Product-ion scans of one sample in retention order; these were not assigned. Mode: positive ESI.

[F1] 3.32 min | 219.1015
129.070|0.158
131.085|0.288
134.956|0.056
141.070|0.163
157.065|0.177
158.072|0.067
159.080|0.267
159.117|0.059
169.065|0.135
170.072|0.054
174.067|0.466
175.075|0.115
186.068|0.101
189.091|1.000
190.094|0.073
191.106|0.065
201.091|0.380
219.101|0.417

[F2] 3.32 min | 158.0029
55.935|0.207
72.938|0.041
74.938|0.041
78.997|0.190
88.969|0.031
90.948|0.047
97.008|0.330
106.992|1.000
107.951|0.038
114.972|0.030
115.964|0.113
117.960|0.043
125.003|0.983
128.951|0.242
135.945|0.133
146.961|0.067
153.956|0.040
158.003|0.023

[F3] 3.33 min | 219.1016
129.070|0.182
131.086|0.323
134.956|0.070
141.070|0.176
157.065|0.190
158.072|0.094
159.080|0.282
169.065|0.135
170.072|0.062
174.067|0.535
175.073|0.158
186.067|0.142
189.091|1.000
190.094|0.239
191.107|0.059
201.091|0.391
202.094|0.114
219.101|0.354

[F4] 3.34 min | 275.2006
55.055|0.182
67.055|0.254
69.071|0.205
79.055|0.245
81.070|0.395
91.055|0.438
93.070|0.351
95.086|0.288
105.070|0.782
107.086|0.362
119.086|0.660
121.101|0.279
131.086|0.271
133.101|1.000
145.101|0.331
147.117|0.622
159.117|0.198
275.200|0.789

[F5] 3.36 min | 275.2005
55.055|0.238
67.055|0.358
69.070|0.273
79.055|0.257
81.070|0.600
91.055|0.511
93.070|0.389
95.086|0.416
105.070|0.860
107.086|0.464
119.086|0.690
121.101|0.259
131.086|0.281
133.101|1.000
134.104|0.266
145.101|0.304
147.117|0.599
275.200|0.675

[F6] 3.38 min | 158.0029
55.935|0.199
72.938|0.029
74.938|0.042
78.998|0.182
88.969|0.034
90.948|0.043
97.008|0.313
106.992|1.000
107.951|0.035
114.972|0.028
115.964|0.125
116.005|0.029
117.960|0.056
125.003|0.996
128.951|0.241
135.945|0.121
146.961|0.067
153.956|0.035

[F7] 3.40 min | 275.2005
55.055|0.242
67.055|0.305
69.070|0.274
81.070|0.524
91.054|0.491
93.070|0.404
95.086|0.366
105.070|0.924
107.086|0.375
119.086|0.842
121.101|0.308
131.085|0.323
133.101|0.983
145.101|0.335
147.117|0.868
159.117|0.281
161.132|0.247
275.200|1.000

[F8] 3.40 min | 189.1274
91.055|0.048
95.086|0.042
105.070|0.059
107.086|0.065
119.086|0.193
121.101|0.108
133.101|0.163
137.012|0.051
143.085|0.039
144.947|0.191
145.101|0.155
147.080|0.067
147.117|0.294
156.093|0.354
159.117|0.179
171.117|0.798
174.104|0.060
189.127|1.000

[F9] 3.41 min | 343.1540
131.050|0.110
133.065|0.115
137.060|0.177
161.060|1.000
163.075|0.245
175.075|0.333
233.097|0.065
237.091|0.124
261.090|0.176
265.086|0.558
265.123|0.056
267.101|0.139
278.093|0.163
284.105|0.061
293.116|0.431
297.112|0.247
310.120|0.054
311.128|0.591

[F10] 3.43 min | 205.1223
71.050|0.069
81.070|0.116
84.960|0.154
93.070|0.080
105.070|0.196
107.086|0.103
117.070|0.069
119.086|0.326
121.101|0.255
135.080|0.071
135.117|0.079
145.101|1.000
146.104|0.078
147.080|0.621
159.117|0.122
163.112|0.537
187.112|0.137
205.122|0.183

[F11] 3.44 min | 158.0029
55.935|0.195
72.938|0.030
74.938|0.046
78.997|0.185
88.969|0.033
90.948|0.044
97.008|0.319
106.992|0.940
107.951|0.042
115.964|0.111
116.005|0.025
117.960|0.042
125.003|1.000
128.951|0.240
135.945|0.122
146.961|0.071
153.956|0.036
158.003|0.023

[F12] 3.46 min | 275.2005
55.055|0.266
67.055|0.259
69.070|0.271
81.070|0.456
91.055|0.515
93.070|0.380
95.086|0.397
105.070|0.803
107.085|0.419
109.101|0.241
119.085|0.974
121.101|0.260
131.085|0.293
133.101|0.919
145.101|0.278
147.116|1.000
159.117|0.335
275.200|0.939

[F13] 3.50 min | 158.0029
55.935|0.189
72.938|0.030
74.938|0.047
78.997|0.188
88.969|0.032
90.948|0.041
97.008|0.311
106.992|0.977
107.951|0.040
114.972|0.026
115.964|0.125
116.005|0.022
117.960|0.054
125.003|1.000
128.951|0.243
135.945|0.124
146.961|0.068
153.956|0.037

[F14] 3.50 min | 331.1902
63.922|0.118
285.184|1.000
286.188|0.086
331.189|0.126

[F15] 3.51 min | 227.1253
62.019|0.047
79.022|0.069
83.086|0.059
85.064|0.051
136.180|0.058
139.009|0.058
142.950|0.119
167.004|0.274
179.815|0.055
203.938|0.073
209.192|0.049
227.125|1.000

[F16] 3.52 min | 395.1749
65.041|0.053
98.097|1.000
114.092|0.020
182.154|0.180
311.117|0.509
312.117|0.022

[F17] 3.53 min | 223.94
55.935|0.147
61.011|0.087
62.019|1.000
71.930|0.121
72.938|0.083
90.948|0.091
93.070|0.170
105.917|0.086
118.925|0.085
121.065|0.049
137.012|0.085
150.951|0.090
155.974|0.448
156.982|0.083
165.006|0.307
165.054|0.156
177.956|0.292
200.972|0.089

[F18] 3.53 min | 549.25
64.928|0.194
89.060|0.023
110.951|0.021
114.092|0.038
141.115|0.021
186.935|0.023
255.063|0.247
301.205|0.023
319.057|0.592
320.059|0.043
375.119|1.000
376.124|0.119
549.243|0.161

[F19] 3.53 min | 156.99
53.940|0.064
61.011|0.050
72.938|0.042
74.938|0.248
78.997|0.189
92.948|0.079
97.008|0.313
106.992|0.892
110.071|0.041
113.964|0.030
114.965|0.032
115.964|0.803
116.005|0.032
125.002|1.000
126.955|0.085
133.950|0.042
133.975|0.130
144.966|0.024

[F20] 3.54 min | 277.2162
55.055|0.322
67.055|0.579
69.070|0.331
71.086|0.317
79.055|0.606
81.070|0.720
83.086|0.262
93.070|1.000
95.086|0.494
105.070|0.274
107.086|0.622
119.086|0.314
121.101|0.383
133.101|0.306
135.117|0.409
147.117|0.307
149.132|0.297
277.215|0.602

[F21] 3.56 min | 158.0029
55.935|0.187
72.938|0.031
74.938|0.037
78.997|0.183
88.969|0.030
90.948|0.046
97.008|0.320
106.992|0.974
107.951|0.035
114.972|0.034
115.964|0.122
117.960|0.051
125.003|1.000
128.951|0.214
130.008|0.023
135.945|0.111
146.961|0.068
153.956|0.038

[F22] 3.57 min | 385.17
177.054|0.165
201.036|0.145
225.021|0.071
227.036|0.083
229.052|0.543
239.072|0.082
241.051|0.166
243.030|0.085
245.047|0.973
249.057|0.168
255.069|0.167
257.083|0.217
265.052|0.146
267.067|1.000
275.057|0.071
285.078|0.512
349.146|0.332
367.156|0.074

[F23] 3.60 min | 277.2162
55.055|0.272
67.055|0.556
69.070|0.334
71.086|0.283
79.055|0.545
81.070|0.684
91.055|0.251
93.070|1.000
95.086|0.451
105.070|0.255
107.086|0.652
109.101|0.248
119.086|0.264
121.101|0.494
133.101|0.243
135.117|0.497
147.117|0.239
277.216|0.643

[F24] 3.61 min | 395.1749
98.097|1.000
182.154|0.131
311.117|0.426
312.117|0.021

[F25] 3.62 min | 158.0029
55.935|0.183
72.938|0.034
74.938|0.048
78.997|0.177
88.969|0.026
90.948|0.045
97.008|0.315
106.992|0.976
107.951|0.034
114.972|0.024
115.964|0.128
117.960|0.054
125.003|1.000
128.951|0.219
133.975|0.023
135.945|0.110
146.961|0.058
153.956|0.031

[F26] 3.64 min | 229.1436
67.055|0.552
71.050|0.053
81.070|0.204
83.086|0.073
85.065|0.182
91.055|0.299
93.070|0.251
105.070|0.269
107.086|0.249
109.065|0.057
109.101|0.900
123.117|0.069
133.101|1.000
134.105|0.072
144.947|0.071
151.112|0.560
196.933|0.060
201.127|0.049

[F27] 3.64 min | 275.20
55.055|0.263
65.043|0.183
67.055|0.380
81.070|0.514
91.054|0.400
93.070|0.354
95.086|0.375
105.070|0.800
107.086|0.408
119.086|0.806
121.101|0.261
131.086|0.340
133.101|1.000
145.101|0.260
147.117|0.554
149.095|0.244
159.117|0.228
275.200|0.698

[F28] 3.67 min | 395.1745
96.081|0.024
98.097|1.000
182.154|0.163
294.091|0.044
311.117|0.547
312.119|0.022

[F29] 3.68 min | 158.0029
55.935|0.184
72.938|0.030
74.938|0.052
78.998|0.198
88.969|0.028
90.948|0.040
97.008|0.296
106.992|1.000
107.951|0.037
114.972|0.028
115.964|0.124
117.960|0.056
125.003|0.948
128.951|0.223
130.008|0.022
135.945|0.111
146.961|0.055
153.956|0.037

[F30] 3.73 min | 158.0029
55.935|0.176
72.938|0.031
74.938|0.064
76.933|0.025
78.998|0.204
88.969|0.030
90.948|0.040
97.008|0.301
106.992|0.977
107.951|0.033
114.972|0.028
115.964|0.137
117.960|0.057
125.003|1.000
128.951|0.229
135.945|0.106
146.961|0.055
153.956|0.038

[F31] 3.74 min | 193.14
72.045|0.040
100.076|0.072
119.049|1.000
120.053|0.141
193.142|0.100

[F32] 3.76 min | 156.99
53.940|0.052
61.011|0.035
72.938|0.046
74.938|0.266
78.997|0.181
92.948|0.092
97.008|0.312
106.992|0.891
110.071|0.034
113.964|0.031
114.965|0.028
115.964|0.908
116.005|0.022
125.003|1.000
126.955|0.084
133.950|0.037
133.975|0.169
144.966|0.023

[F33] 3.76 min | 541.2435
79.022|0.073
83.960|0.065
95.971|0.078
195.029|0.083
231.065|0.497
247.059|0.061
249.076|0.096
268.173|0.068
295.061|0.092
311.054|1.000
313.071|0.069
327.050|0.061
335.353|0.069
367.115|0.096
433.746|0.082
449.157|0.098
493.353|0.069

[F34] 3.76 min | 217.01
61.011|0.133
79.022|0.023
131.085|0.044
139.000|0.066
155.070|0.036
157.011|1.000
159.117|0.022
174.984|0.041
199.148|0.036

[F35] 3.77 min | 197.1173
55.055|0.244
69.034|0.084
69.070|0.068
81.070|0.076
93.070|0.076
99.044|0.066
107.086|0.151
109.065|0.091
125.060|1.000
127.039|0.477
133.101|0.140
135.117|0.122
137.060|0.944
151.112|0.115
161.096|0.170
174.985|0.169
179.107|0.288
197.117|0.172

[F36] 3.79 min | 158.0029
55.935|0.183
72.938|0.026
74.938|0.052
78.998|0.180
88.969|0.032
90.948|0.042
97.008|0.306
106.992|0.980
107.951|0.032
115.964|0.142
117.960|0.062
125.003|1.000
128.951|0.209
130.008|0.023
133.974|0.027
135.945|0.107
146.961|0.061
153.956|0.038

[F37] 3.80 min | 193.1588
71.050|0.116
81.070|0.180
93.070|0.210
95.086|0.171
105.070|0.216
107.086|0.686
107.960|0.091
111.081|0.234
119.049|0.187
119.086|0.314
123.080|0.142
123.117|0.116
133.101|0.400
135.044|0.110
135.117|1.000
137.096|0.197
175.148|0.613
193.159|0.688

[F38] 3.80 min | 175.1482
55.055|0.041
69.071|0.077
81.070|0.143
91.055|0.049
93.070|0.073
95.086|0.141
105.070|0.212
106.992|0.060
107.086|0.067
119.086|0.622
125.003|0.066
133.101|0.631
133.929|0.049
134.955|0.050
147.117|0.136
151.940|0.043
152.965|0.041
175.148|1.000

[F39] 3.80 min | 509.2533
121.065|0.050
177.018|0.059
195.029|0.210
231.065|1.000
232.068|0.070
249.075|0.962
250.079|0.054
267.086|0.127
295.059|0.681
296.064|0.057
297.075|0.863
297.107|0.059
298.079|0.063
315.122|0.377
351.123|0.409
369.133|0.703
371.184|0.067
449.113|0.043

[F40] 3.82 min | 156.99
53.940|0.045
61.011|0.026
72.938|0.034
74.938|0.277
78.997|0.177
90.948|0.020
92.948|0.088
97.008|0.331
106.992|0.849
110.072|0.033
113.964|0.036
114.965|0.027
115.964|0.900
125.002|1.000
126.955|0.067
133.950|0.035
133.974|0.158
144.966|0.021

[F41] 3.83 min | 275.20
55.055|0.174
67.055|0.219
69.070|0.280
79.055|0.215
81.070|0.313
91.055|0.315
93.070|0.276
95.086|0.222
105.070|0.536
107.086|0.311
119.085|0.415
131.086|0.246
133.101|0.684
145.101|0.236
147.117|0.489
208.018|0.215
257.189|0.296
275.200|1.000

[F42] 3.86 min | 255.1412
81.070|0.223
93.070|0.179
95.086|0.180
105.070|0.211
107.049|0.216
107.086|0.165
119.085|0.152
121.065|0.561
121.101|0.145
123.117|0.179
143.085|0.161
145.101|0.180
147.117|0.275
149.132|0.151
161.133|0.171
185.132|0.157
219.120|0.132
255.141|1.000

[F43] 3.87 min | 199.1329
55.055|0.091
57.071|0.102
74.097|0.120
85.065|0.067
93.070|0.082
95.086|0.089
106.992|0.117
107.086|0.162
111.044|1.000
125.003|0.155
125.060|0.230
128.951|0.229
135.081|0.149
135.117|0.200
145.101|0.152
146.961|0.068
163.111|0.176
181.122|0.109

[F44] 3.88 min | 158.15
55.935|0.224
57.071|0.115
72.938|0.031
78.998|0.210
88.969|0.033
90.948|0.048
97.008|0.242
102.092|0.438
106.992|1.000
107.951|0.044
114.972|0.038
117.960|0.078
125.003|0.789
128.951|0.259
135.945|0.137
146.961|0.054
153.956|0.033
158.154|0.949

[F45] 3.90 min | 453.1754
55.055|0.086
83.050|0.165
111.044|0.238
113.060|0.034
127.075|0.083
133.028|0.025
137.060|0.023
149.023|0.345
155.070|0.973
156.073|0.053
175.039|0.025
193.050|1.000
194.053|0.053
237.076|0.357
255.086|0.155
281.102|0.228
409.149|0.044
453.176|0.024

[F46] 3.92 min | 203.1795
69.071|0.087
81.070|0.262
84.960|0.301
93.070|0.165
95.086|0.548
105.070|0.317
107.086|0.332
109.101|0.442
119.086|0.554
121.101|0.170
123.117|0.086
133.101|0.339
147.117|0.577
161.132|0.243
162.974|0.063
175.148|0.183
180.984|0.068
203.179|1.000

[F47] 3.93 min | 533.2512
65.002|0.059
255.063|0.239
319.057|0.629
320.061|0.063
375.120|1.000
376.123|0.094
533.249|0.085

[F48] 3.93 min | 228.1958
55.055|0.149
67.055|0.339
69.071|0.252
81.070|0.444
83.086|0.333
93.070|0.107
95.086|1.000
97.102|0.171
105.070|0.078
107.086|0.075
109.101|0.527
119.086|0.131
123.117|0.082
133.101|0.109
142.950|0.086
147.117|0.077
175.147|0.194
212.065|0.097

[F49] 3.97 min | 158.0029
55.935|0.152
74.938|0.062
78.997|0.198
88.969|0.028
90.948|0.032
95.049|0.044
97.008|0.299
102.092|0.104
106.992|1.000
107.951|0.033
115.964|0.160
117.960|0.065
125.003|0.920
128.951|0.197
133.975|0.026
135.945|0.086
146.961|0.043
153.956|0.026

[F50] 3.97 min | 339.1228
81.070|0.049
131.049|0.378
135.044|0.151
137.060|0.063
163.075|0.217
175.038|0.102
177.018|0.031
177.055|0.079
219.065|1.000
220.068|0.058
231.080|0.031
237.075|0.064
261.091|0.051
263.106|0.069
289.085|0.145
291.100|0.048
303.100|0.086
321.111|0.069

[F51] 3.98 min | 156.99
53.940|0.044
72.938|0.036
74.938|0.306
78.997|0.176
92.948|0.102
95.050|0.037
97.008|0.330
102.091|0.037
106.992|0.912
110.072|0.036
113.964|0.041
114.966|0.031
115.964|0.912
125.003|1.000
126.955|0.065
130.008|0.026
133.950|0.037
133.974|0.175

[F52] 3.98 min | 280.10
81.070|0.039
149.023|0.194
201.046|0.328
202.050|0.070
219.057|0.969
220.060|0.196
234.951|0.046
280.096|1.000

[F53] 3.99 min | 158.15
55.935|0.222
72.938|0.038
78.997|0.198
88.969|0.031
90.948|0.045
95.049|0.029
97.008|0.308
102.092|0.089
106.992|0.977
107.951|0.039
114.972|0.034
117.960|0.091
125.003|1.000
128.951|0.261
135.945|0.128
146.961|0.066
153.956|0.040
158.154|0.187

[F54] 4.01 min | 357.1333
95.086|0.024
107.049|0.031
121.065|0.027
131.049|0.037
135.044|0.192
137.060|0.214
147.044|0.189
165.018|0.406
181.014|0.028
183.029|0.085
199.023|0.031
219.065|1.000
220.070|0.035
237.076|0.514
267.064|0.025
285.075|0.342
339.122|0.161
357.133|0.428

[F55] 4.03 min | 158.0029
55.935|0.149
72.938|0.028
74.938|0.057
78.998|0.197
88.969|0.026
90.948|0.044
97.008|0.304
102.092|0.067
106.992|1.000
107.951|0.035
114.972|0.025
115.964|0.155
117.960|0.065
125.003|0.958
128.951|0.197
135.945|0.101
146.961|0.049
153.956|0.029

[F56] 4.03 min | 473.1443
149.023|1.000
150.026|0.055
175.039|0.160
193.049|0.503
219.065|0.049
263.091|0.028
341.065|0.510
342.070|0.060
359.076|0.318
360.079|0.033
385.091|0.578
386.095|0.061
429.118|0.275
473.146|0.057

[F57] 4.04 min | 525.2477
81.070|0.044
109.101|0.092
147.044|0.152
195.028|0.048
219.064|0.144
231.065|0.209
237.076|0.044
249.076|0.173
261.075|0.184
279.085|0.093
295.058|0.052
297.075|0.114
311.054|1.000
312.059|0.056
351.158|0.242
367.117|0.098
369.170|0.393
387.179|0.052

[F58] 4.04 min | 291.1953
55.055|0.069
67.055|0.074
69.070|0.092
79.055|0.061
81.070|0.109
83.086|0.068
93.070|0.070
95.086|0.099
109.065|0.057
109.101|0.169
119.086|0.086
123.044|0.211
123.117|0.067
131.085|0.064
135.080|0.098
151.039|1.000
189.091|0.058
217.086|0.075

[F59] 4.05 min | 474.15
133.029|0.036
149.023|1.000
150.027|0.103
175.039|0.139
176.042|0.031
193.049|0.451
194.053|0.061
219.065|0.043
341.065|0.417
342.068|0.141
359.076|0.258
360.078|0.081
385.091|0.432
386.095|0.147
429.117|0.170
430.120|0.084

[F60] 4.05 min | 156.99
53.940|0.051
61.011|0.028
72.938|0.033
74.938|0.301
78.997|0.164
92.948|0.093
97.008|0.304
102.092|0.023
106.992|0.849
110.071|0.034
113.964|0.031
114.965|0.029
115.964|0.911
125.003|1.000
126.955|0.063
133.950|0.027
133.975|0.148

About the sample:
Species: Euphorbiaceae
Acquired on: Q-Exactive Plus
Preparation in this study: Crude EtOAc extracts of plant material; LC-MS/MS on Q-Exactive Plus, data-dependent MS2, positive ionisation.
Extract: ethyl acetate
Setting: New Caledonia
Method: Q-Exactive Plus, ddMS2, positive mode
Material: plant crude extract
Study: New Caledonian Euphorbiaceae part2
